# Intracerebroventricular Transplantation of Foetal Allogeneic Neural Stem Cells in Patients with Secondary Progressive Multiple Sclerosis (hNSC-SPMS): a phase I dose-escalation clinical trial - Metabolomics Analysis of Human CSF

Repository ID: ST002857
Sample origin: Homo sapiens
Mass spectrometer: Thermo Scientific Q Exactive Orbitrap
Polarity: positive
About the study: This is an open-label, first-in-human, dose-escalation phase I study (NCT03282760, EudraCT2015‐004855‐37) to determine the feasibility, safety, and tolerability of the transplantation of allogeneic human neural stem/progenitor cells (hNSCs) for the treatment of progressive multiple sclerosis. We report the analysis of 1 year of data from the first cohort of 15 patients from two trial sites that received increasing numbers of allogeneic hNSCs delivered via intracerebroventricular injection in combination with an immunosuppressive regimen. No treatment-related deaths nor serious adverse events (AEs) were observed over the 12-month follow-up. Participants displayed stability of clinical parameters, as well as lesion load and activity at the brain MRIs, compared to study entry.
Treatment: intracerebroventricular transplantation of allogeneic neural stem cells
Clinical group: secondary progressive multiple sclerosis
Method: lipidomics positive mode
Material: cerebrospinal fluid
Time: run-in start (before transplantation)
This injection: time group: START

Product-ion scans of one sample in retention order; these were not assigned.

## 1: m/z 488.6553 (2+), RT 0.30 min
strong (>30%): 80.9485
medium (5-30%): 196.8652 138.9066 256.8204 82.9456 198.8622 254.8241 140.9034
weak (<5%): 135.0036 146.7910 120.7682 239.9786 114.0539 89.5946

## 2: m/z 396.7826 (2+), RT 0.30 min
strong (>30%): 80.9485
medium (5-30%): 82.9455 220.9087 104.9927 138.9064 198.8620 222.9048 140.9034 196.8651
weak (<5%): 256.8206 345.2171

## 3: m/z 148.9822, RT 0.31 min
strong (>30%): 62.9826
weak (<5%): 101.2197 61.5448 77.4867 79.1552 59.1948 53.1635

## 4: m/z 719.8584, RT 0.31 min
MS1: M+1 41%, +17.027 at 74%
strong (>30%): 80.9484 104.9929 639.5567 404.4655 78.0552 327.8668 624.8530 395.0490 174.0534 254.7402 72.9028 51.0149

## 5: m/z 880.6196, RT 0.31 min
strong (>30%): 104.9927 244.9539 128.9535 80.9484 268.9942 96.9227 146.0711

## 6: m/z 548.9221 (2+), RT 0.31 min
strong (>30%): 104.9927 244.9538 80.9485 186.9953 128.9536
medium (5-30%): 268.9981 162.9507 198.8623
weak (<5%): 256.8208 220.9092 82.9457 196.8661 268.9163 371.3577

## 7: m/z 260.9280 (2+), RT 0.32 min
strong (>30%): 96.9223
medium (5-30%): 62.9826 82.9456 80.9486
weak (<5%): 120.9664

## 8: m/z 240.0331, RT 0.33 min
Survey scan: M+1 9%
strong (>30%): 158.0301
medium (5-30%): 80.9484 82.9455

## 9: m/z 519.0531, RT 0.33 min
strong (>30%): 191.0401
medium (5-30%): 295.0251 96.9223 231.0325 128.9537 80.9485 191.0761 104.9924 202.9436 98.9198 299.0617 180.8958 391.0193 144.9274

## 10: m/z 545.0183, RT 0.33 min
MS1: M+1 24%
strong (>30%): 135.0030 128.9535
medium (5-30%): 104.9928 299.0097 186.9961 80.9484 62.9826 98.9195 144.9271 146.0820 163.9038 135.1748 334.1500 140.8174

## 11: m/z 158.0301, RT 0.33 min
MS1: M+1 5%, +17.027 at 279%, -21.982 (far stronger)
strong (>30%): 158.0293
medium (5-30%): 76.9463 72.3276

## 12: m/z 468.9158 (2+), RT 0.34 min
strong (>30%): 104.9927 80.9485 82.9456 128.9536 186.9953 244.9539
medium (5-30%): 246.9506 268.9983 164.9482 162.9511 222.9069
weak (<5%): 62.9823
